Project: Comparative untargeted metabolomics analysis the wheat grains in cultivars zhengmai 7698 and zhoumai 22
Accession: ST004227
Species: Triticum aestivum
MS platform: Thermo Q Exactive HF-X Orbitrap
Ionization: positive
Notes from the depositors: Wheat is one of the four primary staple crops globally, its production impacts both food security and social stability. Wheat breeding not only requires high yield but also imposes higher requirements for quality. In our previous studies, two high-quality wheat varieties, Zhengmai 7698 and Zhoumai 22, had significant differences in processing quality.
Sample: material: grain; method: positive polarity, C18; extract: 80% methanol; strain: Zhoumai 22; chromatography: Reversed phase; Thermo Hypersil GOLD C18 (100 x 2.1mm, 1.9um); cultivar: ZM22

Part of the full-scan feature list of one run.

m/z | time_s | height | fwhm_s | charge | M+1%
918.7236 | 678 | 1.5e7 | 42 | - | -
371.3008 | 678 | 4.4e6 | 6 | 1 | 34
389.3113 | 678 | 4.2e6 | 5 | - | -
921.7426 | 678 | 4.0e6 | 20 | - | -
855.7405 | 678 | 3.7e6 | 32 | - | -
911.7317 | 678 | 2.2e7 | 22 | - | -
183.0629 | 678 | 7.4e6 | 94 | - | -
634.5407 | 678 | 7.1e6 | 9 | 1 | 44
913.7400 | 678 | 5.0e6 | 24 | 1 | 27
441.3339 | 679 | 1.2e7 | 5 | 1 | 33
645.4702 | 679 | 9.3e6 | 6 | - | -
907.6875 | 679 | 6.4e6 | 29 | - | -
451.3184 | 679 | 5.5e6 | 5 | - | -
157.0836 | 679 | 4.9e6 | 47 | - | -
646.4737 | 680 | 4.2e6 | 6 | - | -
655.4688 | 681 | 2.0e7 | 9 | 1 | 44
172.0945 | 681 | 1.0e7 | 56 | - | -
272.9445 | 681 | 9.8e6 | 10 | - | -
437.3392 | 681 | 8.9e6 | 10 | - | -
706.6322 | 681 | 7.7e6 | 15 | 1 | 51
777.5493 | 681 | 7.4e6 | 7 | - | -
689.4743 | 681 | 5.6e6 | 5 | 1 | 42
408.9192 | 681 | 4.6e6 | 8 | - | -
340.9319 | 681 | 3.8e6 | 15 | - | -
601.4817 | 681 | 3.7e6 | 10 | 1 | 43
447.3234 | 682 | 1.0e7 | 5 | 1 | 27
425.3414 | 682 | 8.4e6 | 5 | 1 | 28
204.9572 | 682 | 6.5e6 | 15 | - | -
633.5090 | 682 | 6.3e6 | 6 | 1 | 46
833.5391 | 682 | 4.1e6 | 6 | 1 | 58
441.2977 | 683 | 1.1e7 | 19 | 1 | 26
647.5583 | 683 | 1.2e7 | 22 | 1 | 45
968.6353 | 683 | 8.1e6 | 11 | 1 | 36
690.6372 | 683 | 5.3e6 | 16 | 1 | 50
645.6270 | 683 | 4.8e6 | 4 | 1 | 52
451.3551 | 683 | 3.7e6 | 10 | - | -
855.4996 | 683 | 3.7e6 | 11 | - | -
669.5427 | 684 | 7.4e6 | 17 | 1 | 45
590.5584 | 684 | 4.2e6 | 10 | - | -
766.5801 | 685 | 8.0e6 | 8 | 1 | 55
1152.1087 | 685 | 5.1e6 | 9 | 1 | 65
955.5969 | 685 | 3.8e6 | 7 | 1 | 56
603.5215 | 686 | 1.1e7 | 12 | 1 | 39
111.0209 | 686 | 6.4e6 | 64 | - | -
615.4599 | 686 | 4.6e6 | 5 | 1 | 41
784.4863 | 686 | 1.7e7 | 8 | 1 | 47
620.5307 | 686 | 1.6e7 | 18 | 1 | 21
141.0311 | 686 | 1.2e7 | 108 | - | -
449.3393 | 686 | 8.3e6 | 6 | 1 | 31
137.0659 | 686 | 6.0e6 | 22 | - | -
573.4881 | 686 | 4.9e6 | 24 | 1 | 42
355.2587 | 686 | 4.0e6 | 4 | - | -
166.0615 | 686 | 4.0e6 | 23 | - | -
734.5690 | 686 | 4.0e6 | 19 | - | -
817.5438 | 687 | 2.1e7 | 6 | 1 | 51
288.9221 | 688 | 1.8e7 | 15 | - | -
381.2677 | 688 | 1.4e7 | 5 | 1 | 24
912.7343 | 688 | 1.3e7 | 22 | - | -
740.5225 | 688 | 9.9e6 | 9 | - | -
848.5389 | 688 | 8.8e6 | 8 | 1 | 50
220.9347 | 688 | 1.7e7 | 11 | - | -
593.5981 | 688 | 4.5e6 | 17 | - | -
349.2417 | 689 | 3.7e6 | 5 | - | -
350.8923 | 689 | 1.2e7 | 9 | - | -
191.1068 | 689 | 8.8e6 | 5 | - | -
105.0400 | 689 | 7.5e6 | 28 | - | -
418.8795 | 689 | 6.4e6 | 6 | - | -
149.0182 | 689 | 5.2e6 | 5 | - | -
119.0556 | 689 | 5.1e6 | 18 | - | -
741.5261 | 689 | 4.4e6 | 9 | - | -
433.3075 | 690 | 2.4e7 | 5 | 1 | 29
411.3256 | 690 | 1.3e7 | 5 | 1 | 30
184.9736 | 690 | 7.5e6 | 17 | - | -
645.4702 | 690 | 6.3e6 | 8 | - | -
846.4564 | 690 | 5.0e6 | 9 | 1 | 55
449.2814 | 690 | 4.3e6 | 5 | - | -
602.5122 | 690 | 3.8e6 | 8 | - | -
491.2948 | 690 | 1.8e7 | 8 | 2 | 60
151.0754 | 690 | 5.3e6 | 5 | - | -
410.3176 | 690 | 3.9e6 | 5 | - | -
282.9051 | 691 | 1.6e7 | 18 | - | -
432.2999 | 691 | 1.2e7 | 6 | - | -
314.9312 | 691 | 7.5e6 | 13 | - | -
721.1846 | 691 | 5.8e6 | 6 | 1 | 62
480.8496 | 691 | 5.6e6 | 8 | - | -
756.5525 | 691 | 5.3e6 | 17 | 1 | 51
423.7257 | 691 | 4.8e6 | 14 | - | -
184.0735 | 691 | 4.1e6 | 11 | - | -
152.9471 | 692 | 5.9e6 | 24 | - | -
387.2781 | 692 | 3.9e6 | 16 | - | -
409.3290 | 692 | 1.6e7 | 5 | 1 | 27
284.2949 | 692 | 6.8e6 | 6 | - | -
390.7730 | 692 | 6.2e6 | 14 | - | -
583.3968 | 692 | 5.0e6 | 5 | - | -
768.5191 | 692 | 3.8e6 | 11 | 2 | 117
647.4858 | 693 | 1.3e7 | 8 | 1 | 36
471.2995 | 693 | 4.8e6 | 5 | - | -
438.3429 | 693 | 5.2e6 | 6 | - | -
444.8894 | 693 | 3.8e6 | 18 | - | -
697.6581 | 694 | 8.4e6 | 5 | 1 | 62
